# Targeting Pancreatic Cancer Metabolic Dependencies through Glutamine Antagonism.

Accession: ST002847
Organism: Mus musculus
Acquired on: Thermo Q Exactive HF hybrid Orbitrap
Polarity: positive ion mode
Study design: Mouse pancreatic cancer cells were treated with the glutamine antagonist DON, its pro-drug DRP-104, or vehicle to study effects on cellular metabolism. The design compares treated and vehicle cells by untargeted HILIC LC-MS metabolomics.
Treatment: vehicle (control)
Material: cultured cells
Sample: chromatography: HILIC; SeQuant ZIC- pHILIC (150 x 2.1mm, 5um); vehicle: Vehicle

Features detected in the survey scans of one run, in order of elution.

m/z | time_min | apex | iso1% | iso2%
208.0012 | 24.70 | 4.1e4 | - | -
121.9950 | 24.72 | 1.9e5 | - | -
236.0724 | 24.72 | 1.3e5 | - | -
78.0483 | 24.72 | 8.4e4 | - | -
202.1799 | 24.72 | 6.1e4 | - | -
121.9677 | 24.72 | 5.7e4 | - | -
168.9704 | 24.72 | 5.2e4 | - | -
78.0412 | 24.72 | 5.2e4 | - | -
128.7120 | 24.72 | 4.2e4 | - | -
78.0746 | 24.76 | 2.0e5 | - | -
122.0177 | 24.76 | 6.8e4 | - | -
121.9461 | 24.76 | 5.9e4 | - | -
128.5078 | 24.79 | 8.5e4 | - | -
875.7720 | 24.79 | 8.1e4 | - | -
78.0793 | 24.79 | 7.1e4 | - | -
128.8958 | 24.79 | 7.0e4 | - | -
253.0588 | 24.79 | 6.8e4 | - | -
78.0491 | 24.79 | 6.4e4 | - | -
109.0763 | 24.79 | 5.9e4 | - | -
78.0604 | 24.79 | 5.6e4 | - | -
226.9042 | 24.79 | 4.1e4 | - | -
170.0962 | 24.79 | 4.1e4 | - | -
678.7682 | 24.81 | 2.2e5 | - | -
128.9689 | 24.81 | 2.0e5 | - | -
694.8452 | 24.81 | 1.8e5 | - | -
301.4932 | 24.81 | 1.7e5 | - | -
612.8363 | 24.81 | 1.7e5 | - | -
78.0524 | 24.81 | 1.6e5 | - | -
234.9821 | 24.81 | 1.6e5 | - | -
477.8450 | 24.81 | 1.4e5 | - | -
274.9916 | 24.81 | 1.4e5 | - | -
78.0543 | 24.81 | 1.3e5 | - | -
791.7917 | 24.81 | 1.2e5 | - | -
128.9238 | 24.81 | 1.2e5 | - | -
128.6363 | 24.81 | 1.1e5 | - | -
128.9347 | 24.81 | 1.1e5 | - | -
121.9824 | 24.81 | 1.0e5 | - | -
121.9545 | 24.81 | 9.5e4 | - | -
128.9331 | 24.81 | 9.2e4 | - | -
817.7187 | 24.81 | 9.1e4 | - | -
709.7822 | 24.81 | 8.7e4 | - | -
976.6636 | 24.81 | 8.6e4 | - | -
121.9700 | 24.81 | 8.3e4 | - | -
129.0047 | 24.81 | 7.8e4 | - | -
128.9912 | 24.81 | 7.6e4 | - | -
907.7750 | 24.81 | 7.6e4 | - | -
340.9946 | 24.81 | 7.2e4 | - | -
121.9928 | 24.81 | 7.2e4 | - | -
168.9854 | 24.81 | 7.1e4 | - | -
358.9174 | 24.81 | 6.7e4 | - | -
121.9901 | 24.81 | 6.7e4 | - | -
122.0049 | 24.81 | 6.4e4 | - | -
910.7184 | 24.81 | 6.3e4 | - | -
488.0805 | 24.81 | 6.2e4 | - | -
447.3463 | 24.81 | 6.1e4 | - | -
590.8546 | 24.81 | 5.8e4 | - | -
128.5129 | 24.81 | 4.7e4 | - | -
87.3093 | 24.81 | 4.7e4 | - | -
129.0006 | 24.81 | 4.5e4 | - | -
78.0294 | 24.81 | 4.3e4 | - | -
128.8476 | 24.81 | 4.3e4 | - | -
381.0075 | 24.81 | 3.8e4 | - | -
357.9883 | 24.81 | 3.7e4 | - | -
121.9507 | 24.85 | 2.3e5 | - | -
519.8362 | 24.85 | 2.1e5 | - | -
634.8188 | 24.85 | 2.0e5 | - | -
928.7545 | 24.85 | 1.9e5 | - | -
561.8271 | 24.85 | 1.9e5 | - | -
601.8453 | 24.85 | 1.6e5 | - | -
425.8659 | 24.85 | 1.6e5 | - | -
729.7904 | 24.85 | 1.6e5 | - | -
685.8261 | 24.85 | 1.5e5 | - | -
968.7749 | 24.85 | 1.5e5 | - | -
696.8182 | 24.85 | 1.5e5 | - | -
778.8275 | 24.85 | 1.4e5 | - | -
559.8549 | 24.85 | 1.3e5 | - | -
78.0858 | 24.85 | 1.2e5 | - | -
554.8133 | 24.85 | 1.2e5 | - | -
78.0682 | 24.85 | 1.2e5 | - | -
128.9718 | 24.85 | 1.2e5 | - | -
917.7628 | 24.85 | 1.2e5 | - | -
528.8547 | 24.85 | 1.0e5 | - | -
121.9838 | 24.85 | 9.6e4 | - | -
121.9288 | 24.85 | 9.4e4 | - | -
866.7293 | 24.85 | 9.3e4 | - | -
811.8007 | 24.85 | 9.1e4 | - | -
128.8501 | 24.85 | 8.8e4 | - | -
762.7647 | 24.85 | 8.8e4 | - | -
317.9961 | 24.85 | 8.8e4 | - | -
844.7224 | 24.85 | 8.7e4 | - | -
128.9224 | 24.85 | 8.3e4 | - | -
129.0578 | 24.85 | 8.3e4 | - | -
128.9754 | 24.85 | 8.2e4 | - | -
946.7910 | 24.85 | 7.0e4 | - | -
804.7287 | 24.85 | 6.9e4 | - | -
606.2926 | 24.85 | 6.2e4 | - | -
487.7198 | 24.85 | 5.8e4 | - | -
121.9451 | 24.85 | 5.2e4 | - | -
517.8636 | 24.85 | 4.9e4 | - | -
823.2936 | 24.85 | 4.5e4 | 116 | -
